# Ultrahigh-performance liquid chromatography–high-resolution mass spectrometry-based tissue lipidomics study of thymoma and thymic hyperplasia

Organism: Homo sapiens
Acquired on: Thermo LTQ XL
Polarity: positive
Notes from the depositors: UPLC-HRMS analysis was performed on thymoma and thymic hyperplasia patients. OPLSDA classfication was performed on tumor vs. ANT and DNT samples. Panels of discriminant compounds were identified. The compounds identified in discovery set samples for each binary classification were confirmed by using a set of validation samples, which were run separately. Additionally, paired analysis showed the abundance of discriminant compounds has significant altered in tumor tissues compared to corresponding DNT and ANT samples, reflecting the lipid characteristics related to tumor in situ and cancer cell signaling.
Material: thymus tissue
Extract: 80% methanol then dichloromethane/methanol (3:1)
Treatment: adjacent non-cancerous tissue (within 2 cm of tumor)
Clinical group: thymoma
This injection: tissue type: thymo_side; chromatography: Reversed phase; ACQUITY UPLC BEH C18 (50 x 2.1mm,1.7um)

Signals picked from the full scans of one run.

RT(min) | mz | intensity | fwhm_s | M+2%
7.18 | 189.770 | 2.9e3 | 9 | -
7.19 | 874.535 | 1.3e4 | 13 | 15
7.19 | 189.895 | 3.8e3 | 15 | -
7.19 | 769.556 | 3.8e3 | 7 | -
7.19 | 914.527 | 3.0e3 | 12 | -
7.19 | 758.780 | 2.9e3 | 11 | -
7.19 | 796.521 | 2.8e3 | 9 | -
7.21 | 196.816 | 7.8e3 | 24 | -
7.21 | 758.482 | 6.3e3 | 5 | -
7.21 | 717.588 | 5.8e3 | 12 | -
7.21 | 758.463 | 4.9e3 | 11 | -
7.21 | 1005.775 | 4.5e3 | 37 | -
7.21 | 198.705 | 4.2e3 | 13 | -
7.23 | 758.645 | 7.0e3 | 15 | -
7.23 | 758.662 | 5.8e3 | 17 | -
7.23 | 836.539 | 5.3e3 | 17 | -
7.23 | 758.376 | 3.9e3 | 9 | -
7.23 | 758.756 | 3.5e3 | 9 | -
7.23 | 794.801 | 3.2e3 | 53 | -
7.23 | 759.683 | 3.1e3 | 7 | -
7.23 | 758.338 | 2.8e3 | 7 | -
7.25 | 700.570 | 2.2e4 | 9 | 12
7.25 | 198.700 | 4.3e3 | 10 | -
7.28 | 740.522 | 5.7e4 | 11 | 7
7.28 | 758.523 | 9.3e3 | 5 | -
7.30 | 758.486 | 5.1e3 | 3 | -
7.32 | 995.755 | 3.3e3 | 44 | -
7.32 | 690.504 | 3.1e3 | 13 | -
7.35 | 988.777 | 3.4e3 | 39 | -
7.37 | 766.534 | 1.2e4 | 13 | 18
7.39 | 758.541 | 5.8e3 | 8 | -
7.39 | 826.672 | 4.3e3 | 20 | -
7.41 | 573.489 | 4.4e3 | 32 | -
7.43 | 660.554 | 5.1e4 | 10 | 7
7.43 | 632.523 | 4.8e4 | 10 | 5
7.43 | 854.572 | 3.4e3 | 12 | -
7.43 | 198.708 | 2.9e3 | 12 | -
7.48 | 196.816 | 5.7e3 | 11 | -
7.52 | 171.149 | 4.6e4 | 69 | -
7.52 | 994.751 | 5.1e3 | 41 | -
7.52 | 158.117 | 4.9e3 | 16 | -
7.54 | 904.589 | 6.7e4 | 10 | 9
7.54 | 494.564 | 1.5e4 | 14 | -
7.56 | 524.501 | 4.1e3 | 12 | -
7.56 | 932.619 | 3.0e3 | 14 | -
7.57 | 572.486 | 1.1e4 | 61 | -
7.59 | 808.581 | 1.3e4 | 19 | -
7.59 | 111.055 | 4.5e3 | 14 | -
7.59 | 987.765 | 2.8e3 | 46 | -
7.61 | 113.107 | 4.6e4 | 18 | -
7.61 | 1020.767 | 3.3e3 | 65 | -
7.63 | 780.632 | 4.8e3 | 12 | -
7.63 | 787.590 | 3.8e3 | 17 | -
7.63 | 808.662 | 3.1e3 | 24 | -
7.65 | 720.552 | 6.4e4 | 11 | 8
7.65 | 102.125 | 5.0e3 | 7 | -
7.74 | 710.569 | 9.7e3 | 12 | -
7.74 | 638.605 | 2.9e3 | 15 | -
7.76 | 742.535 | 3.1e4 | 12 | -
7.76 | 100.111 | 2.3e4 | 355 | -
7.76 | 660.637 | 1.8e4 | 58 | -
7.76 | 682.538 | 7.6e3 | 10 | -
7.78 | 746.567 | 3.7e4 | 12 | 11
7.78 | 810.598 | 1.2e4 | 17 | 16
7.82 | 812.540 | 7.7e3 | 21 | -
7.82 | 692.556 | 4.9e3 | 14 | -
7.82 | 762.525 | 3.9e3 | 20 | -
7.82 | 102.129 | 3.3e3 | 3 | -
7.86 | 796.582 | 6.1e3 | 14 | -
7.87 | 774.598 | 1.3e4 | 13 | 14
7.87 | 768.573 | 1.0e4 | 8 | -
7.87 | 740.543 | 7.4e3 | 12 | -
7.87 | 196.813 | 6.1e3 | 17 | -
7.87 | 880.587 | 4.7e3 | 15 | -
7.87 | 986.762 | 4.2e3 | 51 | -
7.89 | 568.579 | 1.7e4 | 7 | -
7.89 | 568.585 | 1.4e4 | 10 | -
7.89 | 568.544 | 1.3e4 | 11 | -
7.91 | 568.605 | 4.3e3 | 14 | -
7.93 | 614.174 | 6.3e3 | 14 | -
7.93 | 741.546 | 3.5e3 | 11 | -
7.95 | 661.641 | 7.1e3 | 54 | -
7.95 | 198.706 | 3.8e3 | 22 | -
7.95 | 142.143 | 3.2e3 | 12 | -
7.95 | 272.222 | 2.9e3 | 29 | -
7.96 | 638.212 | 3.8e3 | 13 | 48
7.98 | 568.611 | 5.1e3 | 9 | -
7.98 | 568.597 | 4.6e3 | 14 | -
7.98 | 568.523 | 4.5e3 | 12 | -
7.98 | 568.516 | 3.3e3 | 4 | -
8.00 | 123.055 | 4.7e4 | 15 | -
8.00 | 115.122 | 3.9e4 | 75 | -
8.00 | 794.820 | 3.3e3 | 16 | -
8.00 | 568.621 | 2.9e3 | 11 | -
8.02 | 569.581 | 5.8e3 | 7 | -
8.02 | 569.554 | 3.2e3 | 5 | -
8.04 | 196.815 | 6.0e3 | 16 | -
8.04 | 718.571 | 4.6e3 | 22 | -
8.06 | 768.587 | 3.1e4 | 12 | 11
8.07 | 756.550 | 6.5e3 | 12 | -
8.07 | 139.049 | 4.5e3 | 48 | -
8.07 | 487.037 | 3.0e3 | 46 | -
8.09 | 794.603 | 1.7e4 | 12 | 19
8.09 | 782.566 | 2.8e3 | 14 | -
8.11 | 523.598 | 3.8e3 | 53 | -
8.13 | 518.454 | 3.3e3 | 20 | -
8.15 | 464.371 | 3.5e3 | 28 | -
8.15 | 157.133 | 3.0e3 | 7 | -
8.17 | 522.595 | 1.1e4 | 51 | -
8.17 | 150.112 | 6.3e3 | 29 | -
8.17 | 766.535 | 4.0e3 | 11 | -
8.19 | 196.817 | 4.1e3 | 8 | -
8.19 | 402.392 | 3.5e3 | 23 | -
8.20 | 600.517 | 2.0e4 | 12 | -
8.20 | 996.767 | 5.1e3 | 29 | -
8.20 | 325.219 | 4.3e3 | 46 | -
8.20 | 138.091 | 2.9e3 | 48 | -
8.22 | 788.541 | 3.3e4 | 22 | 10
8.22 | 980.773 | 9.3e3 | 68 | -
8.22 | 522.522 | 6.6e3 | 10 | -
8.26 | 772.583 | 6.1e4 | 13 | 9
8.26 | 316.963 | 2.9e3 | 103 | -
8.30 | 834.599 | 5.9e4 | 13 | 10
8.34 | 810.598 | 1.7e4 | 16 | 12
8.34 | 608.380 | 3.2e3 | 18 | -
8.37 | 794.804 | 3.8e3 | 14 | -
8.37 | 708.418 | 3.7e3 | 13 | -
8.39 | 765.575 | 1.3e4 | 14 | -
8.39 | 196.814 | 8.0e3 | 10 | -
8.39 | 680.447 | 5.7e3 | 6 | -
8.39 | 198.697 | 4.5e3 | 18 | -
8.39 | 708.603 | 3.2e3 | 14 | -
8.41 | 102.091 | 3.8e4 | 126 | -
8.41 | 685.433 | 1.5e4 | 9 | -
8.41 | 732.492 | 5.9e3 | 10 | -
8.41 | 607.363 | 4.1e3 | 5 | -
8.41 | 681.502 | 3.8e3 | 15 | -
8.41 | 178.037 | 3.4e3 | 55 | -
8.41 | 429.280 | 3.4e3 | 19 | -
8.41 | 752.534 | 3.1e3 | 14 | -
8.42 | 734.524 | 6.7e3 | 15 | -
8.42 | 177.130 | 4.2e3 | 16 | -
8.42 | 607.379 | 3.8e3 | 7 | -
8.42 | 773.534 | 3.1e3 | 17 | -
8.42 | 701.407 | 3.1e3 | 17 | -
8.44 | 764.572 | 3.1e4 | 14 | -
8.44 | 551.300 | 7.2e3 | 8 | -
8.44 | 777.566 | 5.4e3 | 17 | -
8.44 | 152.442 | 4.6e3 | 7 | -
8.44 | 721.504 | 3.7e3 | 16 | -
8.44 | 775.550 | 3.1e3 | 16 | -
8.44 | 779.582 | 2.9e3 | 9 | -
8.46 | 708.489 | 2.4e4 | 14 | -
8.46 | 708.541 | 2.4e4 | 14 | 11
8.46 | 680.507 | 1.2e4 | 11 | -
8.46 | 680.461 | 1.2e4 | 10 | -
8.46 | 709.541 | 1.2e4 | 10 | -
8.46 | 807.613 | 9.7e3 | 13 | -
8.46 | 731.488 | 8.9e3 | 14 | -
8.46 | 152.331 | 6.0e3 | 6 | -
8.46 | 478.290 | 4.7e3 | 12 | -
8.46 | 495.228 | 4.5e3 | 9 | -
8.46 | 750.555 | 3.8e3 | 13 | -
8.46 | 722.522 | 3.7e3 | 13 | -
8.46 | 709.453 | 3.3e3 | 10 | -
8.46 | 906.605 | 2.8e3 | 15 | -
8.46 | 680.523 | 2.8e3 | 9 | -
8.48 | 582.507 | 2.0e4 | 12 | -
8.48 | 732.551 | 1.9e4 | 14 | -
8.48 | 708.568 | 6.2e3 | 7 | -
8.48 | 708.431 | 3.4e3 | 16 | -
8.49 | 610.538 | 1.2e4 | 16 | -
8.49 | 196.817 | 7.9e3 | 11 | -
8.49 | 607.372 | 6.1e3 | 15 | -
8.49 | 273.493 | 4.9e3 | 8 | -
8.49 | 772.607 | 4.4e3 | 14 | -
8.49 | 686.436 | 4.2e3 | 14 | -
8.49 | 953.744 | 3.8e3 | 30 | -
8.49 | 708.595 | 3.5e3 | 16 | -
8.49 | 708.586 | 3.2e3 | 17 | -
8.49 | 708.400 | 3.0e3 | 8 | -
8.51 | 658.538 | 1.2e4 | 15 | -
8.51 | 709.479 | 5.3e3 | 15 | -
8.51 | 551.287 | 3.6e3 | 17 | -
8.55 | 686.569 | 8.0e3 | 14 | -
8.55 | 952.740 | 6.1e3 | 59 | -
8.55 | 979.761 | 4.7e3 | 25 | -
8.56 | 770.603 | 3.8e4 | 14 | -
8.58 | 981.775 | 6.1e3 | 60 | -
8.60 | 684.553 | 7.2e3 | 11 | -
8.60 | 978.756 | 6.3e3 | 66 | -
8.60 | 712.584 | 5.8e3 | 11 | -
8.60 | 719.603 | 4.7e3 | 17 | -
8.60 | 180.101 | 2.9e3 | 97 | -
8.62 | 198.707 | 3.8e3 | 3 | -
8.62 | 726.541 | 3.0e3 | 20 | -
8.64 | 324.216 | 2.6e4 | 16 | -
8.64 | 1006.788 | 9.4e3 | 30 | -
8.65 | 196.817 | 5.9e3 | 9 | -
8.67 | 608.523 | 5.5e4 | 20 | -
